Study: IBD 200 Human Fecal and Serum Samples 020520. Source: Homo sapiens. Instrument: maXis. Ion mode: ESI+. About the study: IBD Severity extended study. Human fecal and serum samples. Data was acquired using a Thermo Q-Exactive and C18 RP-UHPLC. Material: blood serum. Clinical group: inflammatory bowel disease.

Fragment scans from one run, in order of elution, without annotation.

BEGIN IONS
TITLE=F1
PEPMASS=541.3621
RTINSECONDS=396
86.0954 4
104.1062 40
146.9805 6
147.1008 8
184.0726 4
193.0791 3
339.2893 5
485.2632 100
486.2645 6
538.8395 4
END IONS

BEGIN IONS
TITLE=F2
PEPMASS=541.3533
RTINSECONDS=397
86.0977 2
104.1069 57
105.1105 2
146.9803 7
184.0745 3
339.2903 4
485.2633 100
486.2680 11
504.3481 3
511.7906 2
END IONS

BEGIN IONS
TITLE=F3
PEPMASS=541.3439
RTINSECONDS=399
86.0967 6
104.1061 73
105.1104 3
146.9820 5
339.2874 5
485.2625 100
486.2688 19
504.3429 9
505.3453 3
511.7948 6
END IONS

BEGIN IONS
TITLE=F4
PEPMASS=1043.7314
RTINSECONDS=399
104.1052 23
504.3416 5
518.3188 4
522.3583 100
523.3542 29
524.3586 8
536.3564 3
544.3347 15
625.4569 8
626.4633 3
END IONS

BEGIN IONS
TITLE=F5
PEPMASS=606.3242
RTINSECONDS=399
104.1063 100
445.2055 11
457.2039 14
475.2147 20
485.2693 11
486.2743 13
504.2711 36
545.3388 16
560.3058 17
606.3151 10
END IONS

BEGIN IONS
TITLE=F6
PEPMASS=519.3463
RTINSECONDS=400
86.0967 3
104.1059 44
184.0724 100
185.0775 3
258.1098 5
339.2899 4
459.2470 3
504.3437 14
505.3420 3
END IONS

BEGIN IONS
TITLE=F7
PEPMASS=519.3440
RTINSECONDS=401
104.1068 51
105.1118 4
184.0731 100
258.1099 4
339.2877 3
459.2431 7
504.3418 9
END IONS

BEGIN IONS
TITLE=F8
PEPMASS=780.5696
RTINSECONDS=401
146.9789 14
184.0723 100
576.5031 4
597.4847 14
598.4818 4
598.5610 5
600.5117 4
721.4799 12
722.4722 7
723.4878 10
END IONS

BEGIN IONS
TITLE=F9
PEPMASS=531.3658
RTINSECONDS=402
125.0956 40
171.1008 56
189.1110 27
239.1618 31
257.1738 100
258.1784 11
343.2459 23
427.2708 37
513.3408 17
514.3403 12
END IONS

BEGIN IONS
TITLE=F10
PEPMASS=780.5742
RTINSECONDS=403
86.0965 9
146.9817 19
184.0726 100
185.0742 7
577.5214 7
597.4859 19
598.4852 13
599.4935 8
721.4777 17
723.4927 15
END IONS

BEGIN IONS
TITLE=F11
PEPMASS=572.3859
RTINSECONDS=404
86.0959 5
104.1067 22
105.1067 3
125.0004 9
184.0728 100
185.0718 4
258.1077 3
554.3618 2
555.3610 3
569.3010 10
END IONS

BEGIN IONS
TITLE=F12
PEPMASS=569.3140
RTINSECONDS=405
86.0949 4
101.1070 3
104.1074 36
184.0727 100
185.0761 5
258.1060 3
385.2336 3
389.2974 3
483.2203 5
554.3660 4
END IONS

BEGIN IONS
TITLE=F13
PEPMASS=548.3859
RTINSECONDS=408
86.0964 6
104.1063 30
104.9899 4
124.9993 4
184.0724 100
185.0784 8
258.1097 5
343.1957 4
385.2044 8
530.3539 6
END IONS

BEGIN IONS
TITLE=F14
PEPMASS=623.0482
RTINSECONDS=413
341.3029 8
393.9719 23
413.9762 12
415.9741 16
455.9893 16
475.9944 20
477.9886 30
540.0071 100
541.0089 11
558.0169 28
END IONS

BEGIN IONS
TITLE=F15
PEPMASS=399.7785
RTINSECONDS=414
85.0283 66
86.0970 28
180.9551 14
313.2065 32
319.1915 74
321.2084 29
337.2056 100
338.2094 22
339.2191 46
357.2323 16
END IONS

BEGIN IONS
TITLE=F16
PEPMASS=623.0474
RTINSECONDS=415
351.9621 7
393.9684 27
413.9775 16
415.9738 9
455.9895 20
475.9954 19
477.9891 46
540.0058 100
541.0086 16
558.0196 28
END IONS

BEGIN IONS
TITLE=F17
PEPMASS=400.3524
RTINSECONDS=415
85.0287 100
124.9983 22
180.9572 11
283.2610 11
313.2059 12
319.1927 29
321.2089 18
337.2016 38
338.2064 16
339.2198 12
END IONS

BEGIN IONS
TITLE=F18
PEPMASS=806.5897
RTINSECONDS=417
184.0733 100
623.4928 7
624.4960 8
625.5125 11
678.9723 7
747.5304 7
748.4882 7
749.4943 7
804.5201 8
805.0041 9
END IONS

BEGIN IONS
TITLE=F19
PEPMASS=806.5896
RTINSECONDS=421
95.0871 5
146.9821 14
184.0720 100
185.0763 8
623.5057 16
624.4977 10
747.4805 9
749.5101 5
804.5822 5
805.0137 5
END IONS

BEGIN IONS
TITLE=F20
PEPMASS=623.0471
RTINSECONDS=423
353.9589 10
393.9713 13
415.9732 13
455.9917 18
475.9926 15
477.9903 46
540.0062 100
541.0095 11
558.0167 32
621.4012 26
END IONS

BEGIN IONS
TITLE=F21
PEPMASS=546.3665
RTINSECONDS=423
86.0951 4
104.1073 30
146.9804 10
184.0720 5
341.3038 19
342.3096 5
443.2607 4
487.2783 100
488.2814 26
489.2735 4
END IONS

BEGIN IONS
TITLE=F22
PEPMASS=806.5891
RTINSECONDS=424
104.1064 29
146.9821 7
184.0722 100
185.0744 6
487.2772 9
544.3481 5
546.3555 33
547.3552 10
601.5121 5
747.4996 6
END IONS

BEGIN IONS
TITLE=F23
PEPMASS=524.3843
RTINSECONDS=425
86.0962 7
104.1064 32
124.9989 7
184.0725 100
185.0759 6
258.1094 2
341.3050 4
506.3602 4
END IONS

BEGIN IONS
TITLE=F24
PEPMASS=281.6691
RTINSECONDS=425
86.0963 24
104.1061 44
112.9908 50
124.9990 15
136.9283 16
154.9403 10
162.9470 16
180.9563 18
184.0724 100
192.9560 19
END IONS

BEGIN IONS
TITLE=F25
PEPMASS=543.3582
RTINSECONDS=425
86.0960 4
104.1062 67
105.1100 4
341.3049 4
487.2793 100
488.2816 18
506.3618 9
513.8072 9
514.3080 6
514.8086 3
END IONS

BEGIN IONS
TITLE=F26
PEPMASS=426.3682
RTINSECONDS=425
85.0276 100
97.1020 10
111.1159 9
121.1015 6
144.1001 7
162.9458 6
163.0136 6
323.2213 6
324.3245 7
343.1958 8
END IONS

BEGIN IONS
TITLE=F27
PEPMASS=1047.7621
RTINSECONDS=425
104.1068 12
184.0724 6
524.3707 100
525.3749 21
526.3753 4
546.3495 7
547.3577 3
627.4749 7
END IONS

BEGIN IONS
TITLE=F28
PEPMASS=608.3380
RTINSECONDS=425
104.1064 100
105.1103 8
487.2778 40
488.2787 26
503.2361 10
506.2902 37
546.3550 13
547.3544 19
562.3247 13
563.3262 13
END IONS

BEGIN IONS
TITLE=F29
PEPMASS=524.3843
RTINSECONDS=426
86.0962 8
104.1064 34
105.1094 2
124.9993 7
184.0726 100
185.0762 6
258.1098 2
341.3044 4
506.3591 4
END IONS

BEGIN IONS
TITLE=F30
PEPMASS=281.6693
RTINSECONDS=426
86.0968 16
104.1065 75
112.9905 48
118.9186 14
124.9992 23
131.0008 23
162.9456 34
180.9569 21
184.0718 100
192.9542 15
END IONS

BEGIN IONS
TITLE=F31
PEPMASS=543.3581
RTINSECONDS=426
86.0952 6
104.1066 60
105.1098 3
146.9821 4
341.3058 6
487.2800 100
488.2828 15
506.3640 6
513.8008 4
514.3104 4
END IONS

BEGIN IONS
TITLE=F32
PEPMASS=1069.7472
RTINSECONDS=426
104.1070 32
487.2769 9
525.3849 5
546.3517 100
547.3582 21
606.3101 5
780.5621 6
871.1297 6
END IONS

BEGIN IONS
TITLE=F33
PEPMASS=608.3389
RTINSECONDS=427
86.0959 12
104.1066 100
459.2264 11
487.2814 33
488.2872 19
506.2938 15
521.2507 11
546.3485 15
547.3569 13
562.3142 15
END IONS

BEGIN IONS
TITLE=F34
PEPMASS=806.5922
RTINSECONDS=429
146.9797 11
184.0724 100
185.0735 9
601.5108 6
623.4964 12
626.5143 9
747.4944 13
748.5033 8
749.5079 11
749.5720 6
END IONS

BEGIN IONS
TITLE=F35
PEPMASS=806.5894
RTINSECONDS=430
146.9819 14
184.0728 100
185.0767 6
504.3381 4
623.4839 8
625.5154 6
698.8234 4
747.4972 14
748.4853 6
749.5005 9
END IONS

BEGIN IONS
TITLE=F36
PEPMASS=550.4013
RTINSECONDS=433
86.0949 11
104.1048 34
125.0017 6
184.0719 100
258.1121 7
431.2807 4
END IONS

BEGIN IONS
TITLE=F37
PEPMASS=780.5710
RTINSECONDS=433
86.0955 8
146.9796 18
184.0729 100
185.0765 5
597.4857 10
598.4874 7
599.5000 6
721.4731 8
723.4976 12
724.4924 7
END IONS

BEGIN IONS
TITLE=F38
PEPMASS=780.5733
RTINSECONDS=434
146.9810 20
184.0723 100
185.0759 5
577.5208 4
597.4916 7
599.5147 6
721.4846 6
722.4814 3
723.4937 9
724.5042 4
END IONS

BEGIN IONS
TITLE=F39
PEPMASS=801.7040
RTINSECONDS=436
86.0972 8
124.9999 4
146.9836 5
184.0728 100
528.8530 5
623.5043 6
747.4993 14
798.6113 5
END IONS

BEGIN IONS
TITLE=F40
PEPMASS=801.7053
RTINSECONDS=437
86.0950 8
152.1158 5
184.0718 100
185.0728 8
600.8775 4
623.4899 11
745.4717 7
747.4883 6
END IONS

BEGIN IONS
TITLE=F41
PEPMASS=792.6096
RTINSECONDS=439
184.0723 100
185.0772 12
283.1609 5
788.6136 9
789.5436 6
792.5986 13
END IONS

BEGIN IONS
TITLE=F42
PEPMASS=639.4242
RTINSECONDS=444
184.0704 100
275.6118 87
380.2169 96
END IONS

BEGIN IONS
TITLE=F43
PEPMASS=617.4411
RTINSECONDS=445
171.1001 63
189.1124 30
257.1738 54
343.2464 100
344.2555 34
427.2682 27
477.9851 26
513.3398 81
514.3504 21
540.0064 57
END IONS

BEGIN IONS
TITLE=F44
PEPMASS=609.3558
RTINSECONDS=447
80.9495 76
89.0572 63
157.0864 53
606.3987 65
606.8994 73
607.3206 100
END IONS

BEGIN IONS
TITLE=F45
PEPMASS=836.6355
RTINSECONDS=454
184.0719 100
185.0785 8
478.3195 14
651.5286 9
721.4935 11
780.5498 32
782.5569 14
783.5726 9
833.6438 9
834.6031 8
END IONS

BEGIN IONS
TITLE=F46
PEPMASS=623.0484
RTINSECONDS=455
331.9533 8
351.9579 10
393.9701 14
415.9747 16
455.9866 19
475.9916 20
477.9890 35
540.0061 100
541.0096 11
558.0191 31
END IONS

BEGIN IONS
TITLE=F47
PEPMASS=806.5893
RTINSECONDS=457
146.9811 15
184.0722 100
185.0761 9
604.5648 3
623.5059 11
624.5034 4
625.5164 8
747.4897 11
749.5018 8
804.5516 3
END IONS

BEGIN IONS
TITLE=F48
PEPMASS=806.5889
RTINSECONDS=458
86.0963 6
146.9807 15
184.0725 100
185.0775 5
601.5156 5
623.5040 9
747.4906 14
748.5126 4
749.5087 9
750.5101 5
END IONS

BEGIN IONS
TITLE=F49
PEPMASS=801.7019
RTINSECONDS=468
86.0934 4
146.9810 10
184.0724 100
185.0736 8
186.0699 3
623.5015 7
747.4922 13
748.4952 3
781.5593 3
799.6635 3
END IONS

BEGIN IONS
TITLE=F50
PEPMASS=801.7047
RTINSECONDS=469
86.0951 3
146.9815 5
184.0729 100
185.0743 5
623.4990 8
624.5098 2
747.4890 11
END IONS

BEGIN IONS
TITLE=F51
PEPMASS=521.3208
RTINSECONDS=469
104.1060 52
184.0699 100
437.0623 39
END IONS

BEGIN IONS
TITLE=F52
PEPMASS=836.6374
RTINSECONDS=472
184.0717 100
651.5298 12
721.4706 9
774.5740 11
780.5593 23
781.5673 13
832.5925 14
833.6476 8
834.5029 8
834.5947 15
END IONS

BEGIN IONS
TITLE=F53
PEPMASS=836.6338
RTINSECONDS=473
146.9830 12
184.0709 100
504.3452 9
721.4796 9
780.5507 19
782.5657 25
833.5862 11
834.5053 14
834.5978 10
834.6487 10
END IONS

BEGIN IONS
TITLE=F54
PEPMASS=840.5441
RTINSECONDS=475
184.0726 100
575.5038 7
721.4794 12
778.6175 11
780.5464 21
781.5562 18
782.5663 38
783.5696 14
836.6188 9
838.6199 11
END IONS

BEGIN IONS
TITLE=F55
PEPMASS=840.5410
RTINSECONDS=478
146.9833 7
184.0729 100
185.0767 13
778.5995 6
780.5715 10
781.5488 9
782.5587 13
783.5680 9
784.5726 7
837.6274 8
END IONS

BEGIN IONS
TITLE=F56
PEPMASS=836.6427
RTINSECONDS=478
146.9814 9
184.0722 100
651.5269 10
774.5739 17
775.5668 10
780.5497 23
782.5678 13
834.6016 9
834.6499 8
836.6302 12
END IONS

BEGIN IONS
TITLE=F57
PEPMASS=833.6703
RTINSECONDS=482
146.9807 14
184.0721 100
478.3268 10
649.5096 8
650.5735 10
651.5264 8
774.5809 9
775.5211 9
775.5789 10
780.5453 11
END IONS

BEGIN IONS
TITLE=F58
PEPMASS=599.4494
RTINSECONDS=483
319.1936 76
320.1963 10
337.2036 100
338.2058 11
339.2054 4
355.2150 6
356.2170 4
596.3941 2
END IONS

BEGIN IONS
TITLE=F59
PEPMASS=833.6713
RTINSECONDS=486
146.9868 10
184.0720 100
478.3333 10
649.5191 8
651.5233 9
651.5883 7
774.5760 9
775.5749 10
778.6024 7
780.5590 10
END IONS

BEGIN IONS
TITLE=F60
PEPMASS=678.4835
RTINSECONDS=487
184.0721 100
185.0747 14
292.1662 5
513.3193 8
678.4755 12
END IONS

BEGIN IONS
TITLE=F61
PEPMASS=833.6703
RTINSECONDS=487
146.9796 9
184.0717 100
185.0750 7
649.5125 7
650.5815 5
774.5126 5
774.5830 8
775.5858 8
776.5804 5
780.5517 5
END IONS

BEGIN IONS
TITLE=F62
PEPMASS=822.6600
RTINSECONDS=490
86.0981 11
184.0728 100
186.0752 7
636.5452 9
641.6120 6
759.5344 6
762.5898 5
764.5937 10
765.5922 7
820.5951 9
END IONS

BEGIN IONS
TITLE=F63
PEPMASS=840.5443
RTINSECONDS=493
146.9815 7
184.0725 100
185.0735 8
723.4935 7
778.6017 7
780.5530 14
781.5419 9
782.5690 15
837.6168 7
838.6387 9
END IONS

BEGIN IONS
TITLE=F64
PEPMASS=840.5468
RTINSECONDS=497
146.9799 7
184.0728 100
185.0741 9
778.6181 5
780.5519 12
782.5641 12
783.5793 5
836.6086 7
837.6208 6
838.6301 8
END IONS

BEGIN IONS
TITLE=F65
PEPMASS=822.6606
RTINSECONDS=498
184.0720 100
185.0757 7
478.3237 5
759.5269 10
760.5411 8
764.5847 8
765.5880 4
818.6050 7
819.6202 7
820.6221 5
END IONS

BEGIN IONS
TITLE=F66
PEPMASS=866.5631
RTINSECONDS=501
184.0705 16
603.5367 16
749.5102 19
753.5984 10
806.5718 36
807.5756 23
807.6354 10
808.5837 100
809.5887 36
810.5812 17
END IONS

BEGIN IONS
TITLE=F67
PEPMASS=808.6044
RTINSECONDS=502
146.9810 36
184.0724 100
603.5369 9
623.5019 13
625.5174 29
626.5205 12
747.4931 12
749.5104 28
750.5126 12
806.5681 18
END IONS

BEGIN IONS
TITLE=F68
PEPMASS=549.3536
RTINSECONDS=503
124.9971 46
295.1947 78
313.2054 100
331.2087 75
357.2321 52
447.2845 56
513.2992 80
513.3524 64
515.3024 59
END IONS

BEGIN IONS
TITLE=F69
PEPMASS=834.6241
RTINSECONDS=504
146.9817 5
184.0721 100
185.0773 5
649.5174 8
650.5816 6
773.5222 6
774.5818 14
775.5874 4
780.5535 8
832.5850 12
END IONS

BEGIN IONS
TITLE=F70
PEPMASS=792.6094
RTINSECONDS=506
184.0726 100
185.0758 16
186.0770 6
788.6101 11
789.6168 5
END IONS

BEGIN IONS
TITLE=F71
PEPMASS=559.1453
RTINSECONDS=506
223.0617 100
225.0421 60
225.0693 42
266.9972 40
283.1807 36
300.0663 35
339.2450 60
357.0687 64
392.9601 33
557.3835 57
END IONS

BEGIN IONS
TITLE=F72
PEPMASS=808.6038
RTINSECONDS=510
146.9811 43
184.0725 100
603.5359 11
623.5002 14
625.5176 36
626.5203 16
747.4936 12
749.5100 38
750.5140 20
806.5668 24
END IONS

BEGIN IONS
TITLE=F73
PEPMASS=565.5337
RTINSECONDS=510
111.1168 17
135.1159 14
149.1312 18
163.1462 15
247.1665 14
247.2407 25
265.2517 52
339.2490 100
340.2522 16
563.4272 26
END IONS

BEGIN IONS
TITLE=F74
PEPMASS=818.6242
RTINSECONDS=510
146.9816 3
184.0723 100
185.0765 12
635.5195 2
757.5087 4
759.5343 10
760.5345 6
814.6337 2
815.7015 2
816.6010 2
END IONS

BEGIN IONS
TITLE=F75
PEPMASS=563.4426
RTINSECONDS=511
97.1018 4
135.1160 7
139.1104 6
149.1287 5
247.1644 14
247.2428 6
265.2533 13
339.2480 100
340.2512 21
560.1334 5
END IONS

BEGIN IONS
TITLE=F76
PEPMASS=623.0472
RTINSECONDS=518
331.9528 10
393.9711 18
413.9796 17
455.9811 17
457.9837 9
475.9912 17
477.9914 37
540.0043 100
541.0074 11
558.0154 24
END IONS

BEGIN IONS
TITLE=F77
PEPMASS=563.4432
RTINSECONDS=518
247.1621 5
248.1677 6
283.1857 15
284.1889 6
339.2489 100
340.2554 24
341.2586 7
493.3688 6
507.2581 5
561.1253 6
END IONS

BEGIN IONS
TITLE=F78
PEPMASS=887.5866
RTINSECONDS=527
283.0166 9
286.0013 12
341.3025 36
605.5380 8
627.5319 100
628.5363 41
629.5433 57
630.5547 11
631.5491 9
833.6458 12
END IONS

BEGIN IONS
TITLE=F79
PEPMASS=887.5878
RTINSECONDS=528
203.1774 8
283.0166 9
341.3051 26
342.3067 8
627.5343 100
628.5367 51
629.5444 30
630.5498 18
832.5804 8
887.5898 7
END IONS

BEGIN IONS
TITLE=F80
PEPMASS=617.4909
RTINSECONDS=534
269.9366 9
335.2188 15
337.2334 17
393.9687 11
475.9833 14
477.9875 19
540.0056 100
555.3754 10
558.0112 43
615.4553 34
END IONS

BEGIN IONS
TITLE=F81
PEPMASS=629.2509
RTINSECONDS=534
111.1169 4
331.1028 100
332.1066 15
336.7133 4
341.3091 7
343.1021 30
417.2747 5
571.4694 4
627.3256 4
627.5292 12
END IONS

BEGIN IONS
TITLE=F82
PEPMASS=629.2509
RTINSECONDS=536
89.0600 4
112.0200 4
184.0699 4
309.1327 4
331.1025 100
332.1023 22
343.1002 43
344.1083 8
489.3538 4
629.2440 5
END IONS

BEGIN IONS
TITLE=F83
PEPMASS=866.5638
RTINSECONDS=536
86.0964 13
184.0732 39
625.5129 13
749.5077 33
806.5605 14
807.5695 12
808.5795 100
809.5864 32
810.5951 19
811.5995 13
END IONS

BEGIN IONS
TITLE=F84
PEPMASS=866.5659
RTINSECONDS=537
146.9826 10
184.0729 22
749.5127 29
750.5089 11
806.5750 19
807.5799 10
807.6394 9
808.5828 100
809.5869 69
810.6044 28
END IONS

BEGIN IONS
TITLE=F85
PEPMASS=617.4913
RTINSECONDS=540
331.9545 18
337.2318 27
339.2512 32
413.9779 17
455.9868 38
475.9966 28
477.9928 33
540.0075 100
558.0161 30
615.4678 19
END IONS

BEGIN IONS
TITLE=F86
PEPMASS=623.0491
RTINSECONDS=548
331.9559 12
351.9578 12
393.9734 17
413.9786 17
455.9925 21
475.9917 28
477.9892 43
540.0042 100
541.0123 20
558.0151 22
END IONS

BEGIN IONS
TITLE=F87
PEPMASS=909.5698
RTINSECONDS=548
151.0847 5
184.0719 9
249.2562 6
283.0171 100
305.9815 29
306.9817 12
627.5331 6
649.5101 13
906.5184 8
907.5435 9
END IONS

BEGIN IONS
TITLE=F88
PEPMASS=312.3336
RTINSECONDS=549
69.0686 37
83.0843 59
88.0748 47
93.0693 35
102.0898 100
116.1076 30
END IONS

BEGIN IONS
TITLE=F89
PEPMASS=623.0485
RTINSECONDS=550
393.9689 21
413.9805 15
455.9903 11
475.9977 12
477.9906 37
540.0048 100
541.0072 15
558.0215 24
619.4849 21
620.4847 13
END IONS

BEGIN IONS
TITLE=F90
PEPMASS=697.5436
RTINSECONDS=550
86.0951 6
89.0576 8
133.0851 8
146.9790 11
514.4577 69
515.4614 34
516.4639 5
638.4521 100
639.4583 34
661.4363 5
END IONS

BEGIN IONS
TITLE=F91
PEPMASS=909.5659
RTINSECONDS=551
184.0724 10
283.0186 100
305.9804 58
627.5351 18
649.5166 18
650.5085 9
651.5229 9
790.5742 7
906.5192 9
907.5328 7
END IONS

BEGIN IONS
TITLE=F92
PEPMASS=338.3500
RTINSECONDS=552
69.0698 82
81.0692 60
83.0852 100
93.0695 49
95.0849 57
97.0637 53
97.1005 75
107.0850 61
111.0796 44
121.1006 46
END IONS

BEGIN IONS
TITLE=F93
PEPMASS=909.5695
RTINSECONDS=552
184.0721 10
283.0189 100
305.9807 62
306.9826 9
360.3206 8
627.5375 17
629.5450 9
649.5207 22
650.5163 10
808.5794 8
END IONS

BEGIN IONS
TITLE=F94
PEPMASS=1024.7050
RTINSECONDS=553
264.2652 21
502.5004 18
520.5084 100
521.5106 42
522.5192 9
538.5175 16
539.5237 8
682.5667 7
844.6135 8
1006.6690 11
END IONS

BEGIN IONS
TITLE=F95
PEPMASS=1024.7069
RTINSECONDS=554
264.2703 15
502.4988 7
520.5082 100
521.5144 28
522.5245 6
539.5253 5
682.5606 7
808.5729 5
1006.6959 9
1007.6793 8
END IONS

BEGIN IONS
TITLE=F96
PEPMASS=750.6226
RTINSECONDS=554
89.0595 5
147.0987 5
184.0716 100
301.1502 5
363.2900 6
413.2675 76
414.2687 31
570.5337 5
694.5027 5
748.6074 6
END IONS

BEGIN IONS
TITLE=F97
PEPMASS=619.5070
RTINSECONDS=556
339.2513 100
340.2544 29
393.9664 18
413.9754 18
455.9863 13
475.9916 21
477.9856 28
540.0049 90
558.0127 46
617.4747 31
END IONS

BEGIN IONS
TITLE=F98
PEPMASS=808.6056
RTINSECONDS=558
86.0965 2
146.9805 9
184.0724 100
185.0768 4
603.5352 3
625.5172 9
626.5157 3
749.5107 11
750.5154 4
751.5228 2
END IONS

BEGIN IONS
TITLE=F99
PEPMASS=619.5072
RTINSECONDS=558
337.2328 10
339.2502 100
340.2528 20
393.9700 5
455.9881 8
475.9962 11
477.9883 18
540.0055 47
558.0192 9
617.4753 32
END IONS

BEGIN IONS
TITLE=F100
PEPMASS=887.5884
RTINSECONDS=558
89.0602 9
95.0864 10
283.0135 9
341.3027 28
342.2999 9
627.5331 100
628.5354 57
629.5474 38
630.5550 16
833.6584 10
END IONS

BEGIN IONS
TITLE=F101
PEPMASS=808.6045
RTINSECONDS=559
86.0957 3
146.9814 9
184.0723 100
185.0764 4
603.5342 2
625.5182 10
626.5191 3
749.5129 8
750.5115 5
751.5175 2
END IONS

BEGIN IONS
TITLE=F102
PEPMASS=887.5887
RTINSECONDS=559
269.2252 10
283.0233 9
284.0007 9
341.3052 43
627.5363 100
628.5375 65
629.5490 44
630.5423 22
832.5907 14
833.6600 12
END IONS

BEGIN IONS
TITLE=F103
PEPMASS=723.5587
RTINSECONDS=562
86.0984 10
133.0864 9
146.9821 20
184.0733 69
540.4764 100
541.4835 45
542.4803 8
663.4536 12
664.4658 89
665.4684 38
END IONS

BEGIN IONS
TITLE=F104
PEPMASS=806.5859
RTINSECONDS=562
86.0968 3
146.9819 9
184.0724 100
185.0744 4
603.5348 3
625.5167 7
626.5203 4
749.5091 12
750.5147 5
END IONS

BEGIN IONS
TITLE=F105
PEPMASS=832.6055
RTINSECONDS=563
86.0949 7
146.9803 12
184.0723 100
649.5146 17
650.5209 5
651.5311 8
773.5091 15
774.5126 5
774.5758 7
778.6190 4
END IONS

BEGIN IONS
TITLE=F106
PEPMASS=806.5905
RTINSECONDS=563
86.0962 3
146.9808 6
184.0725 100
185.0766 4
625.5150 8
626.5238 3
749.5098 9
750.5094 3
END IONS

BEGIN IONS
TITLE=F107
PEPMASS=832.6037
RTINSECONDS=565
146.9813 14
184.0726 100
185.0754 6
649.5154 18
650.5184 12
651.5305 9
773.5103 20
774.5152 9
774.5799 6
775.5078 10
END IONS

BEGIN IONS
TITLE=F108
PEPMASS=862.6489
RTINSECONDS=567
264.2678 58
265.2727 14
282.2791 12
502.5008 13
520.5095 100
521.5137 41
723.5396 15
808.5822 12
844.6149 21
845.6232 10
END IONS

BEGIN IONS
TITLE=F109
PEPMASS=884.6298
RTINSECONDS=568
184.0725 27
267.2762 10
283.0176 18
283.9981 9
341.3070 28
627.5319 100
628.5381 33
629.5526 26
723.5466 8
832.5792 19
END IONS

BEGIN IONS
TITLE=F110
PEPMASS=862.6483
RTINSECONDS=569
264.2681 66
265.2723 15
282.2775 5
502.4986 17
503.4982 7
520.5084 100
521.5124 39
522.5165 7
844.6143 21
845.6186 12
END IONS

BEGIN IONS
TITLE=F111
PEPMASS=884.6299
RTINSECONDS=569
184.0758 13
283.0166 27
341.3113 26
627.5343 100
628.5411 21
629.5517 25
723.5500 11
832.5961 20
881.5295 17
882.4773 9
END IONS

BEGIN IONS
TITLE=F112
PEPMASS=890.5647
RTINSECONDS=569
283.0180 20
341.3063 31
627.5347 100
628.5392 34
629.5493 34
723.5441 11
832.5799 41
833.5842 26
886.6094 49
887.6179 20
END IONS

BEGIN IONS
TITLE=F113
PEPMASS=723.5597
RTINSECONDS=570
146.9797 12
184.0737 54
500.4745 6
540.4761 85
541.4834 36
542.4860 12
664.4671 100
665.4764 27
666.4689 12
685.4334 9
END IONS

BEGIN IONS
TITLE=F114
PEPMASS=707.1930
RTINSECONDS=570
89.0596 5
184.0719 100
185.0770 27
186.0770 17
301.0526 4
355.0638 5
356.0688 5
357.0681 9
431.0814 5
447.1260 4
END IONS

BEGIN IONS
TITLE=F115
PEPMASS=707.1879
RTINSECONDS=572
184.0721 100
185.0759 13
186.0762 16
223.0587 7
225.0665 6
355.0699 16
356.0702 22
357.0700 23
358.0714 8
361.0253 11
END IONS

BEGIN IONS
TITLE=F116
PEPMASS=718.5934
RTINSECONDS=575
124.9992 3
184.0732 100
185.0743 4
250.2488 3
267.1156 5
349.7350 3
540.4786 13
568.3691 3
663.4479 3
664.4658 12
END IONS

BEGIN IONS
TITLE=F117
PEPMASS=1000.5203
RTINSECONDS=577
435.1836 6
649.5206 10
773.5125 12
775.5162 5
808.5741 5
831.6494 6
832.5850 100
833.5867 44
834.5914 28
835.6044 10
END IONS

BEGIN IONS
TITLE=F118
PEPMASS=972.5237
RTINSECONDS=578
773.5031 13
774.5284 10
775.5311 7
808.5711 30
809.5851 10
810.6003 22
832.5841 100
833.5851 29
834.5994 30
835.5999 16
END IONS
